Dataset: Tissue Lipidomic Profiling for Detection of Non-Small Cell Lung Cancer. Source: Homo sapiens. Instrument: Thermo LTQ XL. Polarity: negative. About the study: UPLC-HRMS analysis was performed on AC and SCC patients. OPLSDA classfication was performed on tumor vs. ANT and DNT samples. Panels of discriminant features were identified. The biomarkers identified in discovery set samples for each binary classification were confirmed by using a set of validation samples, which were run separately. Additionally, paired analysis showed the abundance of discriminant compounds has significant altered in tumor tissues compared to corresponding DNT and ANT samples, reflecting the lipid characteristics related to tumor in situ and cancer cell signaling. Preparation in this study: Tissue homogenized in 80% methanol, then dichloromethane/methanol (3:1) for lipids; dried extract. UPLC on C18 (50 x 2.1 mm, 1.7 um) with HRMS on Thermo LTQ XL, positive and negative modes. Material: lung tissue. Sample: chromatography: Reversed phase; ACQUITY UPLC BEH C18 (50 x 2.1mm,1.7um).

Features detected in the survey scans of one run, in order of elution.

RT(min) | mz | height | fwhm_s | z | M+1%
3.23 | 233.0465 | 6.2e4 | 49 | - | -
3.23 | 196.8420 | 6.0e4 | 13 | - | -
3.23 | 241.0728 | 5.9e4 | 39 | - | -
3.23 | 356.9514 | 5.4e4 | 14 | - | -
3.23 | 253.0729 | 5.1e4 | 27 | - | -
3.25 | 248.8493 | 1.4e5 | 14 | - | -
3.25 | 292.0551 | 1.2e5 | 26 | - | -
3.25 | 246.8523 | 1.1e5 | 18 | - | -
3.25 | 177.8591 | 8.6e4 | 15 | - | -
3.25 | 331.0663 | 7.1e4 | 22 | - | -
3.25 | 247.9212 | 6.3e4 | 14 | - | -
3.25 | 176.8579 | 5.8e4 | 7 | - | -
3.25 | 190.0251 | 5.8e4 | 34 | - | -
3.25 | 198.0413 | 5.7e4 | 27 | - | -
3.25 | 293.0499 | 5.6e4 | 13 | - | -
3.25 | 202.0251 | 5.4e4 | 18 | - | -
3.25 | 250.1448 | 5.3e4 | 83 | - | -
3.25 | 378.9184 | 5.1e4 | 14 | - | -
3.25 | 179.0453 | 5.0e4 | 8 | - | -
3.27 | 605.4067 | 5.1e5 | 11 | 1 | 36
3.27 | 834.5511 | 1.7e5 | 20 | 1 | 50
3.27 | 490.3573 | 1.0e5 | 11 | - | -
3.27 | 200.0570 | 6.6e4 | 42 | - | -
3.27 | 232.0624 | 5.0e4 | 69 | - | -
3.27 | 124.0027 | 5.0e4 | 38 | - | -
3.29 | 444.3610 | 1.2e5 | 9 | - | -
3.29 | 117.0195 | 1.1e5 | 63 | - | -
3.29 | 819.5586 | 6.4e4 | 20 | - | -
3.29 | 225.0611 | 5.4e4 | 67 | - | -
3.29 | 214.0728 | 4.8e4 | 9 | - | -
3.31 | 226.9781 | 2.2e5 | 35 | - | -
3.31 | 698.9116 | 1.9e5 | 97 | - | -
3.31 | 278.0393 | 1.4e5 | 32 | - | -
3.31 | 677.4348 | 7.3e4 | 6 | - | -
3.31 | 266.0395 | 6.3e4 | 31 | - | -
3.31 | 469.9863 | 4.8e4 | 25 | - | -
3.32 | 317.0505 | 1.1e5 | 33 | - | -
3.32 | 842.5559 | 9.9e4 | 12 | - | -
3.32 | 860.5676 | 8.9e4 | 28 | - | -
3.32 | 155.8731 | 7.3e4 | 45 | - | -
3.32 | 192.0306 | 7.0e4 | 25 | - | -
3.32 | 212.9103 | 6.5e4 | 41 | - | -
3.32 | 115.0288 | 6.5e4 | 115 | - | -
3.32 | 221.0575 | 5.6e4 | 66 | - | -
3.34 | 593.4071 | 1.9e5 | 12 | 1 | 39
3.34 | 215.8372 | 9.6e4 | 28 | - | -
3.34 | 700.9089 | 8.0e4 | 36 | - | -
3.34 | 1174.9105 | 7.8e4 | 8 | - | -
3.34 | 224.0461 | 4.9e4 | 52 | - | -
3.34 | 301.0556 | 4.8e4 | 60 | - | -
3.36 | 562.3880 | 1.4e5 | 14 | 1 | 49
3.36 | 159.0553 | 1.0e5 | 242 | - | -
3.36 | 210.0779 | 6.7e4 | 63 | - | -
3.36 | 676.4564 | 6.0e4 | 11 | - | -
3.38 | 791.4879 | 3.8e5 | 18 | 1 | 55
3.38 | 724.9109 | 6.8e4 | 42 | - | -
3.40 | 865.5035 | 3.7e5 | 12 | 1 | 59
3.40 | 168.9884 | 5.1e4 | 141 | - | -
3.42 | 134.0348 | 4.1e5 | 73 | - | -
3.42 | 548.3784 | 2.0e5 | 15 | 1 | 44
3.42 | 772.5143 | 8.0e4 | 14 | - | -
3.42 | 247.8096 | 6.5e4 | 47 | - | -
3.42 | 861.5699 | 5.3e4 | 13 | - | -
3.44 | 426.1257 | 1.3e5 | 97 | - | -
3.48 | 112.9883 | 9.2e4 | 48 | - | -
3.50 | 768.4912 | 3.2e5 | 25 | - | -
3.52 | 432.3611 | 3.3e5 | 9 | 1 | 36
3.52 | 691.5042 | 1.8e5 | 11 | 1 | 44
3.52 | 623.4173 | 1.1e5 | 8 | - | -
3.52 | 903.5045 | 8.5e4 | 11 | 1 | 48
3.52 | 259.0449 | 6.4e4 | 91 | - | -
3.52 | 546.3541 | 5.8e4 | 9 | - | -
3.54 | 816.5398 | 6.5e4 | 26 | - | -
3.54 | 125.0344 | 5.8e4 | 162 | - | -
3.54 | 778.5035 | 4.9e4 | 18 | - | -
3.56 | 579.3909 | 1.3e5 | 14 | - | -
3.56 | 457.1065 | 9.9e4 | 43 | - | -
3.58 | 694.4677 | 1.1e5 | 11 | 1 | 46
3.58 | 144.0267 | 7.4e4 | 89 | - | -
3.58 | 575.4689 | 4.9e4 | 14 | - | -
3.60 | 474.3625 | 3.3e5 | 12 | 1 | 40
3.60 | 103.0387 | 5.1e4 | 47 | - | -
3.62 | 717.5198 | 3.3e5 | 11 | 1 | 43
3.64 | 636.4619 | 1.6e5 | 12 | 1 | 44
3.64 | 610.4461 | 1.5e5 | 11 | 1 | 39
3.64 | 901.5457 | 6.0e4 | 12 | - | -
3.66 | 867.5187 | 9.5e4 | 12 | 1 | 60
3.70 | 608.3940 | 2.5e5 | 18 | 1 | 39
3.70 | 741.4723 | 1.5e5 | 22 | - | -
3.70 | 880.5069 | 6.9e4 | 15 | - | -
3.70 | 762.5084 | 5.3e4 | 26 | - | -
3.70 | 521.3810 | 5.0e4 | 8 | - | -
3.72 | 546.3931 | 1.6e5 | 12 | 1 | 31
3.72 | 112.9884 | 7.5e4 | 15 | - | -
3.72 | 885.4909 | 6.1e4 | 13 | 1 | 79
3.74 | 200.0822 | 5.9e4 | 87 | - | -
3.74 | 836.5665 | 5.7e4 | 19 | - | -
3.74 | 718.4755 | 5.4e4 | 9 | - | -
3.76 | 520.3774 | 1.8e5 | 13 | - | -
3.76 | 879.5041 | 1.5e5 | 15 | - | -
3.76 | 637.4329 | 1.3e5 | 8 | 1 | 53
3.76 | 742.4757 | 7.0e4 | 22 | - | -
3.76 | 705.4207 | 4.8e4 | 6 | - | -
3.77 | 754.5036 | 1.2e5 | 9 | 1 | 43
3.77 | 846.5302 | 7.2e4 | 9 | - | -
3.79 | 118.0397 | 2.0e5 | 203 | - | -
3.79 | 501.0921 | 8.2e4 | 77 | - | -
3.79 | 794.5549 | 7.4e4 | 8 | - | -
3.79 | 1123.6755 | 7.3e4 | 8 | 1 | 48
3.81 | 738.5088 | 7.7e4 | 12 | - | -
3.83 | 780.5193 | 1.2e5 | 23 | 1 | 54
3.83 | 779.5562 | 8.9e4 | 11 | 1 | 45
3.83 | 206.0465 | 6.2e4 | 121 | - | -
3.83 | 556.4595 | 5.2e4 | 5 | - | -
3.85 | 381.3376 | 3.5e5 | 11 | 1 | 28
3.85 | 355.3221 | 2.1e5 | 12 | 1 | 22
3.85 | 923.5062 | 7.5e4 | 13 | - | -
3.87 | 820.5703 | 9.5e4 | 9 | - | -
3.87 | 929.5208 | 6.4e4 | 11 | 1 | 60
3.89 | 136.0504 | 2.1e5 | 257 | - | -
3.89 | 818.5546 | 1.2e5 | 25 | 1 | 50
3.91 | 867.5190 | 4.9e5 | 12 | 1 | 57
3.91 | 854.4991 | 1.2e5 | 8 | - | -
3.91 | 1135.6204 | 1.1e5 | 18 | - | -
3.91 | 720.4827 | 1.0e5 | 14 | 1 | 31
3.91 | 861.4911 | 9.8e4 | 16 | 1 | 50
3.91 | 180.0301 | 5.6e4 | 11 | - | -
3.93 | 159.0667 | 1.6e5 | 191 | - | -
3.93 | 165.0400 | 8.3e4 | 11 | - | -
3.93 | 803.1988 | 6.9e4 | 9 | 1 | 75
3.93 | 223.0277 | 6.5e4 | 16 | - | -
3.93 | 141.0446 | 5.9e4 | 115 | - | -
3.93 | 171.8333 | 5.5e4 | 34 | - | -
3.95 | 555.4424 | 6.6e4 | 41 | - | -
3.97 | 299.9191 | 1.8e5 | 64 | - | -
3.97 | 188.0094 | 4.8e4 | 39 | - | -
3.99 | 147.0553 | 1.2e5 | 258 | - | -
3.99 | 705.5198 | 8.7e4 | 13 | 1 | 54
3.99 | 307.9338 | 8.0e4 | 12 | - | -
3.99 | 1136.6230 | 7.7e4 | 15 | - | -
3.99 | 191.0566 | 5.1e4 | 19 | - | -
4.01 | 195.0405 | 2.5e5 | 267 | - | -
4.01 | 174.8281 | 1.6e5 | 46 | - | -
4.01 | 197.0824 | 7.1e4 | 23 | - | -
4.01 | 776.5000 | 5.4e4 | 8 | - | -
4.01 | 465.9740 | 5.1e4 | 52 | - | -
4.01 | 162.8925 | 4.8e4 | 20 | - | -
4.03 | 655.4222 | 1.3e5 | 8 | 1 | 58
4.03 | 178.8580 | 8.7e4 | 37 | - | -
4.03 | 844.5701 | 7.8e4 | 25 | 1 | 48
4.03 | 176.8580 | 6.6e4 | 40 | - | -
4.05 | 378.0893 | 1.9e5 | 89 | - | -
4.05 | 837.4904 | 1.8e5 | 16 | 1 | 45
4.05 | 180.8586 | 1.2e5 | 35 | - | -
4.05 | 829.4889 | 6.6e4 | 15 | - | -
4.05 | 493.3724 | 6.6e4 | 8 | - | -
4.05 | 210.8481 | 6.0e4 | 37 | - | -
4.05 | 158.0812 | 5.7e4 | 84 | - | -
4.07 | 1111.6203 | 3.1e5 | 16 | 1 | 77
4.07 | 862.5827 | 1.0e5 | 21 | 1 | 47
4.07 | 212.8490 | 9.4e4 | 30 | - | -
4.07 | 165.0296 | 6.0e4 | 30 | - | -
4.07 | 182.8558 | 5.1e4 | 8 | - | -
4.07 | 136.8905 | 4.9e4 | 22 | - | -
4.09 | 872.5457 | 1.7e5 | 13 | 1 | 69
4.09 | 257.8420 | 9.2e4 | 44 | - | -
4.09 | 846.5863 | 6.4e4 | 26 | - | -
4.09 | 206.8502 | 5.7e4 | 14 | - | -
4.09 | 142.0228 | 5.3e4 | 6 | - | -
4.09 | 161.0710 | 5.1e4 | 53 | - | -
4.11 | 678.4726 | 1.3e5 | 9 | - | -
4.11 | 574.4519 | 7.3e4 | 8 | - | -
4.11 | 665.4414 | 5.8e4 | 6 | - | -
4.13 | 174.8600 | 7.8e4 | 30 | - | -
4.15 | 763.5616 | 3.0e5 | 15 | 1 | 56
4.15 | 134.8934 | 1.3e5 | 34 | - | -
4.15 | 117.0195 | 1.0e5 | 61 | - | -
4.15 | 209.8492 | 6.3e4 | 35 | - | -
4.15 | 931.5351 | 5.7e4 | 14 | 1 | 90
4.15 | 870.5872 | 5.2e4 | 18 | - | -
4.15 | 173.0711 | 5.2e4 | 84 | - | -
4.16 | 805.4873 | 8.9e4 | 22 | - | -
4.16 | 679.4758 | 6.8e4 | 8 | - | -
4.16 | 215.9933 | 5.1e4 | 81 | - | -
4.18 | 869.5348 | 3.1e5 | 13 | 1 | 51
4.18 | 830.4973 | 1.2e5 | 16 | - | -
4.18 | 731.5359 | 5.5e4 | 11 | - | -
4.20 | 120.0271 | 4.8e4 | 73 | - | -
4.22 | 904.4666 | 1.1e5 | 21 | - | -
4.22 | 144.9907 | 8.6e4 | 97 | - | -
4.22 | 735.5301 | 6.9e4 | 12 | - | -
4.22 | 756.5188 | 5.4e4 | 13 | - | -
4.24 | 109.0394 | 3.9e5 | 143 | - | -
4.24 | 134.0347 | 3.6e5 | 9 | - | -
4.24 | 903.4641 | 1.3e5 | 14 | 2 | 95
4.24 | 691.4563 | 1.1e5 | 13 | 1 | 39
4.26 | 154.0135 | 5.8e4 | 89 | - | -
4.26 | 275.0399 | 5.2e4 | 21 | - | -
4.26 | 169.0398 | 5.0e4 | 23 | - | -
4.26 | 255.9291 | 4.8e4 | 47 | - | -
4.28 | 802.5248 | 5.5e4 | 14 | - | -
4.28 | 203.0566 | 4.9e4 | 34 | - | -
4.30 | 774.5210 | 1.1e5 | 12 | - | -
4.30 | 123.0551 | 6.4e4 | 160 | - | -
4.30 | 530.1775 | 6.3e4 | 85 | - | -
4.30 | 149.0233 | 5.8e4 | 99 | - | -
4.30 | 144.0443 | 5.5e4 | 103 | - | -
4.32 | 734.4772 | 1.0e5 | 14 | 1 | 49
4.32 | 784.4927 | 7.3e4 | 15 | - | -
4.32 | 236.1050 | 6.9e4 | 67 | - | -
4.32 | 794.5568 | 5.3e4 | 6 | - | -
4.34 | 557.4580 | 3.7e5 | 41 | - | -
4.34 | 761.5461 | 1.6e5 | 14 | - | -
4.34 | 666.4511 | 5.3e4 | 6 | - | -
4.34 | 122.0428 | 5.2e4 | 78 | - | -
4.34 | 812.5205 | 5.2e4 | 8 | - | -
4.34 | 206.8501 | 5.1e4 | 15 | - | -
4.36 | 855.5042 | 3.3e5 | 29 | 1 | 50
4.36 | 757.5028 | 1.2e5 | 11 | - | -
4.36 | 949.5077 | 6.7e4 | 9 | - | -
4.36 | 139.0501 | 6.6e4 | 94 | - | -
4.38 | 197.8072 | 4.5e5 | 7 | - | -
4.38 | 142.0399 | 3.4e5 | 43 | - | -
4.38 | 195.8102 | 3.1e5 | 12 | - | -
4.38 | 318.7374 | 2.8e5 | 41 | - | -
4.38 | 717.4722 | 2.5e5 | 22 | - | -
4.38 | 564.4037 | 2.4e5 | 15 | 1 | 32
4.38 | 160.8409 | 2.3e5 | 5 | - | -
4.38 | 255.8437 | 2.3e5 | 75 | - | -
4.38 | 162.8380 | 2.2e5 | 5 | - | -
4.38 | 199.8043 | 1.7e5 | 14 | - | -
4.38 | 305.9368 | 1.4e5 | 6 | - | -
4.38 | 887.5064 | 8.5e4 | 15 | 1 | 58
4.38 | 179.0352 | 6.9e4 | 46 | - | -
4.38 | 307.9337 | 6.6e4 | 19 | - | -
4.38 | 807.5021 | 6.4e4 | 23 | - | -
4.38 | 124.0391 | 5.5e4 | 77 | - | -
4.40 | 369.3376 | 1.0e5 | 14 | - | -
4.40 | 639.4638 | 8.3e4 | 8 | - | -
4.40 | 179.8593 | 5.2e4 | 34 | - | -
4.42 | 1161.6361 | 1.4e5 | 14 | 1 | 68
4.42 | 182.8607 | 5.1e4 | 9 | - | -
4.44 | 107.0237 | 4.4e5 | 55 | - | -
4.44 | 780.4830 | 1.6e5 | 15 | 1 | 44
4.44 | 473.2828 | 6.1e4 | 51 | - | -
4.46 | 898.5613 | 4.4e5 | 9 | 1 | 61
4.46 | 290.0689 | 2.3e5 | 48 | - | -
4.46 | 238.0366 | 4.8e4 | 20 | - | -
4.48 | 758.5059 | 6.5e4 | 21 | - | -
4.48 | 112.9884 | 5.4e4 | 16 | - | -
4.50 | 526.4480 | 1.7e5 | 14 | 1 | 43
4.50 | 718.4756 | 1.2e5 | 22 | - | -
4.50 | 660.5165 | 9.1e4 | 10 | - | -
4.51 | 787.5228 | 1.9e5 | 9 | 1 | 54
4.51 | 594.4359 | 9.2e4 | 10 | - | -
4.53 | 869.5346 | 3.5e5 | 14 | 1 | 61
4.53 | 709.5067 | 8.6e4 | 9 | - | -
4.53 | 736.5255 | 6.7e4 | 15 | - | -
4.55 | 760.4916 | 2.7e5 | 21 | 1 | 53
4.55 | 659.5124 | 1.7e5 | 13 | - | -
4.55 | 790.4865 | 7.6e4 | 9 | 1 | 61
4.57 | 134.0460 | 8.7e4 | 115 | - | -
4.57 | 662.4768 | 6.1e4 | 7 | - | -
4.57 | 129.0446 | 4.8e4 | 81 | - | -
4.59 | 163.0027 | 8.6e4 | 78 | - | -
4.59 | 693.4718 | 7.4e4 | 15 | - | -
4.59 | 827.5559 | 6.3e4 | 14 | - | -
4.59 | 146.0712 | 5.5e4 | 99 | - | -
4.59 | 271.1036 | 5.1e4 | 20 | - | -
4.61 | 878.5850 | 1.0e5 | 12 | - | -
4.63 | 735.5232 | 7.9e4 | 11 | - | -
4.63 | 171.0554 | 6.2e4 | 128 | - | -
4.63 | 846.5853 | 4.9e4 | 13 | - | -
4.65 | 552.4636 | 5.4e5 | 9 | 1 | 33
4.65 | 132.8666 | 4.5e5 | 36 | - | -
4.65 | 1167.7024 | 3.7e5 | 19 | 1 | 61
4.65 | 831.5034 | 3.7e5 | 37 | - | -
4.65 | 620.4514 | 3.4e5 | 8 | 1 | 37
4.65 | 134.8636 | 2.7e5 | 30 | - | -
4.65 | 569.4539 | 2.1e5 | 7 | 1 | 32
4.65 | 813.5389 | 1.9e5 | 11 | 1 | 52
4.65 | 136.8619 | 1.7e5 | 10 | - | -
4.65 | 249.0785 | 1.4e5 | 20 | - | -
4.65 | 1137.6347 | 1.4e5 | 13 | 1 | 58
4.65 | 762.5435 | 7.7e4 | 13 | - | -
4.65 | 764.5244 | 7.2e4 | 13 | - | -
4.65 | 542.4350 | 6.4e4 | 11 | - | -
4.67 | 720.8977 | 4.4e5 | 16 | 2 | 78
4.67 | 117.0193 | 9.0e4 | 9 | - | -
4.67 | 842.5562 | 6.3e4 | 9 | - | -
4.67 | 1071.1746 | 6.0e4 | 7 | 2 | 145
4.69 | 860.5284 | 1.1e5 | 18 | - | -
4.69 | 741.9033 | 6.5e4 | 9 | - | -
4.69 | 204.0296 | 5.2e4 | 14 | - | -
4.69 | 740.5244 | 5.2e4 | 9 | - | -
4.69 | 101.0230 | 5.1e4 | 21 | - | -
4.69 | 866.5186 | 5.1e4 | 14 | - | -
4.69 | 142.0498 | 4.8e4 | 14 | - | -
4.71 | 685.5276 | 2.6e5 | 11 | 1 | 46
4.71 | 638.4774 | 1.6e5 | 15 | 1 | 35
4.71 | 801.5388 | 1.1e5 | 12 | - | -
4.71 | 969.6113 | 1.1e5 | 14 | 1 | 65
4.71 | 751.5234 | 8.8e4 | 14 | - | -
4.71 | 688.4906 | 5.4e4 | 13 | - | -
4.71 | 863.5054 | 5.3e4 | 15 | - | -
4.73 | 915.5994 | 2.0e5 | 12 | 1 | 70
4.73 | 810.5080 | 1.9e5 | 9 | 1 | 67
4.73 | 737.4960 | 1.4e5 | 16 | - | -
4.73 | 648.9147 | 9.3e4 | 41 | - | -
4.73 | 961.6066 | 9.2e4 | 8 | - | -
4.73 | 150.0662 | 6.2e4 | 94 | - | -
4.75 | 447.3803 | 6.3e4 | 9 | - | -
4.75 | 782.5340 | 5.7e4 | 39 | - | -
4.77 | 117.0194 | 1.2e5 | 8 | - | -
4.77 | 1085.6042 | 7.1e4 | 25 | - | -
4.77 | 816.5017 | 6.5e4 | 7 | - | -
4.79 | 233.1543 | 8.2e4 | 133 | - | -
4.79 | 904.6015 | 7.4e4 | 11 | - | -
4.81 | 318.7373 | 4.3e5 | 13 | - | -
4.81 | 826.5522 | 2.6e5 | 33 | - | -
4.81 | 257.8419 | 1.3e5 | 13 | - | -
4.81 | 162.0663 | 1.3e5 | 254 | - | -
4.81 | 900.5758 | 1.2e5 | 11 | - | -
4.81 | 840.5086 | 1.1e5 | 9 | - | -
4.81 | 1191.7730 | 1.1e5 | 12 | 1 | 95
4.81 | 212.0823 | 5.4e4 | 57 | - | -
4.83 | 757.4849 | 1.1e5 | 13 | - | -
4.83 | 763.5611 | 9.5e4 | 9 | - | -
4.83 | 219.0411 | 8.9e4 | 37 | - | -
4.83 | 279.8438 | 5.8e4 | 6 | - | -
4.83 | 865.5341 | 5.2e4 | 12 | - | -
4.85 | 255.8436 | 2.7e5 | 11 | - | -
4.85 | 294.1792 | 8.4e4 | 56 | - | -
4.85 | 879.2155 | 7.2e4 | 8 | - | -
4.85 | 834.5663 | 5.5e4 | 9 | - | -
4.85 | 781.5721 | 5.2e4 | 7 | - | -
4.85 | 217.8353 | 5.0e4 | 9 | - | -
4.85 | 124.0391 | 4.8e4 | 8 | - | -
4.87 | 818.5552 | 1.2e5 | 7 | 1 | 62
4.87 | 786.5323 | 8.8e4 | 6 | - | -
4.87 | 714.5074 | 5.4e4 | 6 | - | -
4.89 | 223.0277 | 1.0e5 | 11 | - | -
4.89 | 783.5020 | 8.9e4 | 11 | - | -
4.90 | 777.5397 | 1.3e5 | 7 | - | -
4.90 | 877.2168 | 1.2e5 | 9 | 1 | 60
4.90 | 901.5799 | 7.3e4 | 11 | - | -
4.90 | 225.0610 | 6.1e4 | 8 | - | -
4.94 | 290.0689 | 3.2e5 | 7 | - | -
4.94 | 289.0728 | 8.2e4 | 6 | - | -
4.94 | 360.7148 | 6.9e4 | 9 | - | -
4.98 | 180.8586 | 5.3e5 | 7 | - | -
4.98 | 178.8579 | 4.8e5 | 6 | - | -
4.98 | 945.5349 | 3.0e5 | 5 | - | -
4.98 | 248.0821 | 2.7e5 | 6 | - | -
4.98 | 212.8488 | 2.7e5 | 6 | - | -
4.98 | 161.0346 | 2.4e5 | 7 | - | -
4.98 | 206.8499 | 2.0e5 | 5 | - | -
5.00 | 565.4328 | 5.2e5 | 9 | - | -
5.00 | 943.4007 | 4.8e5 | 6 | - | -
5.00 | 134.8934 | 3.9e5 | 6 | - | -
5.00 | 945.3981 | 3.9e5 | 5 | - | -
5.00 | 118.0032 | 3.6e5 | 8 | - | -
5.00 | 193.0232 | 3.1e5 | 5 | - | -
5.00 | 182.8607 | 2.6e5 | 5 | - | -
5.00 | 134.8637 | 2.3e5 | 8 | - | -
5.00 | 209.8491 | 2.3e5 | 5 | - | -
5.00 | 323.0791 | 2.1e5 | 7 | - | -
5.02 | 358.9524 | 5.2e5 | 6 | - | -
5.02 | 133.0128 | 4.4e5 | 17 | - | -
5.02 | 174.8600 | 4.1e5 | 6 | - | -
5.02 | 313.0597 | 4.0e5 | 6 | - | -
5.02 | 871.4446 | 4.0e5 | 6 | - | -
5.02 | 295.0491 | 2.7e5 | 6 | - | -
5.04 | 530.3528 | 5.4e5 | 5 | - | -
5.06 | 135.0187 | 4.4e5 | 7 | - | -
5.10 | 163.0251 | 4.7e5 | 58 | - | -
5.10 | 195.0502 | 4.3e5 | 18 | - | -
5.17 | 174.9550 | 3.8e5 | 11 | - | -
5.19 | 220.8853 | 4.8e5 | 7 | - | -
5.19 | 313.0600 | 4.3e5 | 8 | - | -
5.21 | 186.0300 | 5.3e5 | 5 | - | -
5.21 | 1001.5985 | 4.1e5 | 7 | - | -
5.21 | 180.8586 | 3.9e5 | 17 | - | -
5.21 | 177.8591 | 2.8e5 | 18 | - | -
5.23 | 261.0596 | 3.7e5 | 7 | - | -
5.23 | 121.0282 | 3.1e5 | 50 | - | -
5.23 | 108.0189 | 3.0e5 | 12 | - | -
5.25 | 118.0033 | 3.5e5 | 19 | - | -
5.25 | 716.5266 | 3.4e5 | 6 | - | -
5.27 | 136.0139 | 3.9e5 | 9 | - | -
5.27 | 829.5699 | 3.1e5 | 12 | - | -
5.27 | 323.0792 | 2.9e5 | 18 | - | -
5.27 | 147.0188 | 2.7e5 | 32 | - | -
5.27 | 217.0154 | 2.3e5 | 7 | - | -
5.27 | 209.8492 | 1.5e5 | 17 | - | -
5.27 | 166.0401 | 1.2e5 | 12 | - | -
5.29 | 212.8488 | 3.1e5 | 15 | - | -
5.29 | 205.0347 | 2.8e5 | 10 | - | -
5.29 | 161.0346 | 2.6e5 | 12 | - | -
5.29 | 223.0619 | 2.0e5 | 9 | - | -
